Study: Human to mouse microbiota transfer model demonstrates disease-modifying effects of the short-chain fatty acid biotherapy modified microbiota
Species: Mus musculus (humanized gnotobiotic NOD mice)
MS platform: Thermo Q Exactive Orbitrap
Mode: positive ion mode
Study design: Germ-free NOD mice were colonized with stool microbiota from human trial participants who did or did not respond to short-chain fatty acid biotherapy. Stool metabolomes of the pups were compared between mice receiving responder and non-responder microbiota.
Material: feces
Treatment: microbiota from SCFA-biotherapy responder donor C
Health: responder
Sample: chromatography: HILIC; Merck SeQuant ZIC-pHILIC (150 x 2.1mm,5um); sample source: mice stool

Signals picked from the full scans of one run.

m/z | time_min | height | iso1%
334.238 | 7.65 | 3.0e6 | -
389.204 | 7.65 | 2.8e6 | -
220.098 | 7.65 | 2.8e6 | -
290.124 | 7.65 | 2.7e6 | -
317.114 | 7.65 | 2.7e6 | -
425.192 | 7.65 | 2.6e6 | -
264.123 | 7.65 | 2.5e6 | -
266.139 | 7.65 | 2.3e6 | -
332.184 | 7.65 | 2.2e6 | -
258.080 | 7.65 | 2.2e6 | -
283.129 | 7.65 | 2.2e6 | -
379.151 | 7.65 | 2.1e6 | -
312.159 | 7.65 | 2.1e6 | -
330.203 | 7.65 | 2.1e6 | -
257.150 | 7.65 | 2.0e6 | -
217.155 | 7.65 | 2.0e6 | -
347.160 | 7.65 | 1.9e6 | -
250.144 | 7.65 | 1.9e6 | -
260.259 | 7.65 | 1.9e6 | -
365.171 | 7.65 | 1.7e6 | -
334.130 | 7.65 | 1.7e6 | -
291.196 | 7.65 | 1.5e6 | -
298.142 | 7.65 | 1.4e6 | -
304.188 | 7.65 | 1.4e6 | -
310.213 | 7.65 | 1.4e6 | -
511.255 | 7.65 | 1.3e6 | -
350.173 | 7.65 | 1.3e6 | -
242.139 | 7.65 | 1.3e6 | -
276.145 | 7.65 | 1.3e6 | -
356.133 | 7.65 | 1.2e6 | -
536.277 | 7.65 | 1.1e6 | -
237.135 | 7.65 | 1.1e6 | -
313.177 | 7.65 | 1.0e6 | -
549.293 | 7.67 | 5.3e6 | 43
306.149 | 7.67 | 4.6e6 | -
329.114 | 7.67 | 3.7e6 | 31
327.154 | 7.67 | 3.7e6 | -
292.118 | 7.67 | 3.3e6 | -
174.113 | 7.67 | 3.3e6 | -
556.299 | 7.67 | 2.9e6 | 55
367.151 | 7.67 | 2.5e6 | -
344.133 | 7.67 | 2.3e6 | -
395.182 | 7.67 | 2.1e6 | -
305.150 | 7.67 | 1.6e6 | -
431.215 | 7.67 | 1.5e6 | -
352.188 | 7.67 | 1.5e6 | -
429.146 | 7.67 | 1.4e6 | -
300.157 | 7.67 | 1.4e6 | -
294.147 | 7.67 | 1.4e6 | -
227.092 | 7.67 | 1.3e6 | -
320.163 | 7.67 | 1.3e6 | -
376.154 | 7.67 | 1.3e6 | -
249.125 | 7.67 | 1.2e6 | -
272.149 | 7.67 | 1.1e6 | -
225.124 | 7.68 | 5.7e6 | -
325.139 | 7.68 | 5.4e6 | -
258.134 | 7.68 | 4.9e6 | -
341.171 | 7.68 | 3.9e6 | -
269.175 | 7.68 | 3.2e6 | -
186.113 | 7.68 | 3.2e6 | -
313.119 | 7.68 | 2.9e6 | -
377.193 | 7.68 | 2.6e6 | -
258.146 | 7.68 | 2.5e6 | -
297.158 | 7.68 | 2.2e6 | -
105.055 | 7.68 | 2.1e6 | -
300.193 | 7.68 | 2.1e6 | -
261.124 | 7.68 | 2.0e6 | -
170.118 | 7.68 | 1.8e6 | -
535.279 | 7.68 | 1.7e6 | -
347.243 | 7.68 | 1.6e6 | -
355.150 | 7.68 | 1.4e6 | -
304.153 | 7.68 | 1.4e6 | -
375.156 | 7.68 | 1.3e6 | -
381.167 | 7.68 | 1.3e6 | -
471.214 | 7.68 | 1.3e6 | -
301.104 | 7.70 | 3.3e6 | -
415.130 | 7.70 | 2.9e6 | -
228.070 | 7.70 | 2.9e6 | -
190.051 | 7.70 | 2.4e6 | -
276.108 | 7.70 | 2.2e6 | -
322.128 | 7.70 | 2.0e6 | -
191.092 | 7.70 | 2.0e6 | -
228.160 | 7.70 | 2.0e6 | -
331.150 | 7.70 | 1.8e6 | -
302.123 | 7.70 | 1.7e6 | -
325.105 | 7.70 | 1.6e6 | -
133.102 | 7.70 | 1.5e6 | -
279.098 | 7.70 | 1.5e6 | -
371.194 | 7.70 | 1.3e6 | -
248.092 | 7.71 | 5.3e6 | -
222.077 | 7.71 | 5.1e6 | -
296.113 | 7.71 | 4.3e6 | -
226.119 | 7.71 | 4.3e6 | -
284.126 | 7.71 | 3.4e6 | -
230.139 | 7.71 | 2.4e6 | -
216.103 | 7.71 | 2.3e6 | -
269.066 | 7.71 | 2.2e6 | -
295.080 | 7.71 | 2.1e6 | -
282.146 | 7.71 | 2.0e6 | -
299.174 | 7.71 | 1.7e6 | -
